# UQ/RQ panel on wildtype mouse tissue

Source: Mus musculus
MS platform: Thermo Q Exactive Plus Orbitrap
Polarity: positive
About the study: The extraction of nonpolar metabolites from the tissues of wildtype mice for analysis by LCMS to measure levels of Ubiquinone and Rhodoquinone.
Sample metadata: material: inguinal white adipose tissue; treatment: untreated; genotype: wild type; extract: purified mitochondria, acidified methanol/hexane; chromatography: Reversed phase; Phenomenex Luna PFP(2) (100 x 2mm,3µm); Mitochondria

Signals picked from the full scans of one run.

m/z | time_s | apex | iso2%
811.560 | 413 | 1.7e4 | -
835.579 | 414 | 1.9e4 | -
853.176 | 414 | 1.6e4 | 85
746.557 | 414 | 1.5e4 | -
966.715 | 414 | 1.4e4 | -
823.762 | 414 | 4.9e4 | -
642.512 | 414 | 2.8e4 | -
686.544 | 414 | 2.2e4 | -
854.588 | 414 | 1.4e4 | -
872.706 | 415 | 4.2e4 | -
600.471 | 415 | 3.8e4 | -
935.702 | 415 | 3.3e4 | -
610.597 | 415 | 3.2e4 | -
656.524 | 415 | 1.9e4 | -
873.731 | 415 | 1.8e4 | -
648.471 | 415 | 1.7e4 | -
733.546 | 415 | 1.4e4 | -
952.836 | 415 | 1.4e4 | -
622.439 | 415 | 1.3e4 | -
973.750 | 415 | 1.7e4 | -
836.584 | 415 | 1.7e4 | -
683.637 | 415 | 1.6e4 | -
633.451 | 415 | 1.5e4 | -
938.705 | 416 | 4.8e4 | -
914.726 | 416 | 2.2e4 | -
940.707 | 416 | 1.9e4 | -
796.527 | 416 | 1.8e4 | -
640.613 | 417 | 3.2e4 | -
835.568 | 417 | 2.2e4 | -
673.523 | 417 | 1.7e4 | -
659.513 | 417 | 1.6e4 | -
761.574 | 417 | 1.6e4 | -
839.632 | 417 | 1.4e4 | -
824.759 | 417 | 1.4e4 | -
650.438 | 417 | 1.3e4 | -
841.668 | 417 | 1.4e4 | -
707.485 | 417 | 1.4e4 | -
915.679 | 418 | 2.3e4 | -
693.460 | 418 | 1.5e4 | -
858.660 | 418 | 1.4e4 | -
883.661 | 419 | 3.4e4 | -
753.517 | 419 | 2.3e4 | -
925.730 | 419 | 2.1e4 | -
767.532 | 419 | 2.0e4 | -
811.572 | 419 | 1.9e4 | -
619.435 | 419 | 1.8e4 | -
612.503 | 419 | 1.6e4 | -
703.401 | 419 | 1.6e4 | -
813.610 | 419 | 1.6e4 | -
615.483 | 419 | 1.5e4 | -
928.831 | 419 | 1.5e4 | -
936.711 | 419 | 2.6e4 | -
629.502 | 419 | 1.9e4 | -
700.556 | 419 | 1.6e4 | -
958.794 | 419 | 1.6e4 | -
717.556 | 419 | 1.5e4 | -
949.750 | 419 | 1.5e4 | -
867.687 | 420 | 5.9e4 | -
686.429 | 420 | 3.8e4 | -
933.679 | 420 | 2.6e4 | -
941.690 | 420 | 2.3e4 | -
726.459 | 420 | 2.2e4 | -
945.718 | 420 | 2.0e4 | -
682.493 | 420 | 1.6e4 | -
619.424 | 420 | 1.5e4 | -
967.693 | 420 | 1.4e4 | -
974.757 | 420 | 1.3e4 | -
913.704 | 420 | 4.0e4 | -
611.617 | 420 | 1.8e4 | -
861.598 | 420 | 1.7e4 | -
817.469 | 420 | 1.4e4 | -
731.489 | 421 | 1.5e4 | -
918.686 | 422 | 2.7e4 | -
661.501 | 422 | 2.4e4 | -
957.789 | 422 | 2.3e4 | -
792.590 | 422 | 2.1e4 | -
760.574 | 422 | 1.6e4 | -
648.472 | 422 | 1.5e4 | -
714.639 | 422 | 1.5e4 | -
640.596 | 422 | 2.6e4 | -
656.533 | 422 | 1.6e4 | -
601.467 | 422 | 1.3e4 | -
710.515 | 423 | 2.8e4 | -
617.469 | 423 | 1.9e4 | -
904.719 | 423 | 1.8e4 | -
952.858 | 423 | 1.8e4 | 63
878.721 | 423 | 1.6e4 | -
973.758 | 423 | 2.1e4 | -
753.512 | 423 | 1.8e4 | -
791.555 | 423 | 1.6e4 | -
693.473 | 423 | 1.4e4 | -
694.654 | 423 | 1.3e4 | -
804.824 | 424 | 1.9e4 | -
730.556 | 424 | 1.9e4 | -
841.677 | 424 | 1.6e4 | -
889.659 | 424 | 1.5e4 | -
737.550 | 425 | 4.6e4 | -
903.737 | 425 | 2.5e4 | -
877.720 | 425 | 2.3e4 | -
611.186 | 425 | 1.4e4 | -
